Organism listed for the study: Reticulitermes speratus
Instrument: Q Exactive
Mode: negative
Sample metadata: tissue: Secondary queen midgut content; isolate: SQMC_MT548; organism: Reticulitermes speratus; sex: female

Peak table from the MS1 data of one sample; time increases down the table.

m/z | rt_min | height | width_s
295.043 | 58.02 | 1.5e4 | 26
657.715 | 58.06 | 2.1e4 | 45
349.902 | 58.06 | 2.1e4 | 70
239.128 | 58.06 | 1.4e4 | 17
572.887 | 58.10 | 3.6e4 | 111
248.921 | 58.10 | 2.5e4 | 34
481.837 | 58.10 | 2.4e4 | 21
242.936 | 58.10 | 2.4e4 | 98
365.884 | 58.10 | 1.7e4 | 15
356.876 | 58.10 | 1.7e4 | 28
394.911 | 58.10 | 1.4e4 | 26
229.937 | 58.13 | 2.2e4 | 132
326.187 | 58.13 | 2.0e4 | 36
333.939 | 58.13 | 1.4e4 | 17
395.907 | 58.17 | 3.7e4 | 15
314.970 | 58.17 | 2.4e4 | 38
517.773 | 58.20 | 2.8e4 | 34
281.002 | 58.20 | 2.1e4 | 30
588.853 | 58.24 | 2.7e4 | 58
568.771 | 58.24 | 2.6e4 | 35
383.857 | 58.24 | 1.7e4 | 13
560.947 | 58.24 | 1.5e4 | 15
358.850 | 58.24 | 1.5e4 | 28
520.238 | 58.24 | 1.4e4 | 15
399.853 | 58.27 | 2.9e4 | 157
476.083 | 58.27 | 2.5e4 | 78
309.941 | 58.27 | 1.3e4 | 41
397.908 | 58.31 | 2.1e4 | 83
319.887 | 58.34 | 3.2e4 | 43
229.920 | 58.34 | 2.3e4 | 180
427.879 | 58.34 | 2.1e4 | 90
433.898 | 58.34 | 1.9e4 | 24
299.866 | 58.34 | 1.7e4 | 14
230.985 | 58.34 | 1.3e4 | 26
296.002 | 58.38 | 3.3e4 | 35
298.940 | 58.38 | 3.3e4 | 72
372.007 | 58.38 | 2.6e4 | 37
513.838 | 58.38 | 2.5e4 | 24
495.051 | 58.38 | 1.9e4 | 30
511.839 | 58.38 | 1.7e4 | 28
510.186 | 58.38 | 1.6e4 | 17
457.784 | 58.42 | 2.8e4 | 18
545.992 | 58.42 | 2.2e4 | 26
344.945 | 58.42 | 1.4e4 | 22
535.226 | 58.46 | 2.7e4 | 11
610.264 | 58.46 | 2.5e4 | 48
433.077 | 58.46 | 2.0e4 | 78
325.960 | 58.46 | 1.7e4 | 41
434.892 | 58.46 | 1.5e4 | 26
235.917 | 58.46 | 1.3e4 | 55
362.911 | 58.50 | 3.5e4 | 83
504.801 | 58.50 | 2.3e4 | 70
324.964 | 58.50 | 2.3e4 | 22
371.900 | 58.50 | 1.6e4 | 35
554.841 | 58.50 | 1.6e4 | 16
263.889 | 58.54 | 3.0e4 | 27
539.787 | 58.54 | 2.8e4 | 31
468.014 | 58.54 | 2.6e4 | 90
460.036 | 58.54 | 2.2e4 | 20
535.772 | 58.54 | 2.0e4 | 28
279.954 | 58.57 | 2.7e4 | 258
261.851 | 58.57 | 2.1e4 | 26
334.955 | 58.61 | 1.6e4 | 18
544.783 | 58.61 | 1.6e4 | 27
404.921 | 58.61 | 1.4e4 | 13
646.714 | 58.64 | 2.7e4 | 37
326.187 | 58.64 | 2.3e4 | 64
357.978 | 58.64 | 2.1e4 | 62
453.004 | 58.64 | 2.0e4 | 15
340.859 | 58.64 | 1.4e4 | 8
244.985 | 58.64 | 1.3e4 | 22
453.963 | 58.68 | 3.8e4 | 163
641.793 | 58.68 | 3.3e4 | 199
453.999 | 58.68 | 3.1e4 | 106
343.009 | 58.68 | 2.3e4 | 81
263.866 | 58.68 | 1.6e4 | 37
521.772 | 58.68 | 1.4e4 | 24
507.796 | 58.71 | 2.8e4 | 57
497.884 | 58.71 | 2.5e4 | 32
297.869 | 58.71 | 2.2e4 | 72
567.793 | 58.71 | 1.8e4 | 38
342.877 | 58.75 | 2.3e4 | 44
243.953 | 58.75 | 1.8e4 | 17
356.876 | 58.75 | 1.4e4 | 17
397.908 | 58.79 | 2.1e4 | 31
391.031 | 58.79 | 2.0e4 | 92
502.083 | 58.79 | 1.5e4 | 18
551.746 | 58.82 | 3.2e4 | 169
554.742 | 58.82 | 2.5e4 | 37
340.855 | 58.82 | 2.4e4 | 83
332.883 | 58.82 | 1.9e4 | 39
378.980 | 58.82 | 1.6e4 | 41
259.927 | 58.86 | 3.1e4 | 35
541.785 | 58.86 | 2.5e4 | 63
296.882 | 58.86 | 2.3e4 | 94
239.128 | 58.86 | 2.0e4 | 40
351.867 | 58.86 | 1.8e4 | 39
299.866 | 58.86 | 1.6e4 | 17
699.672 | 58.86 | 1.5e4 | 15
275.879 | 58.86 | 1.3e4 | 13
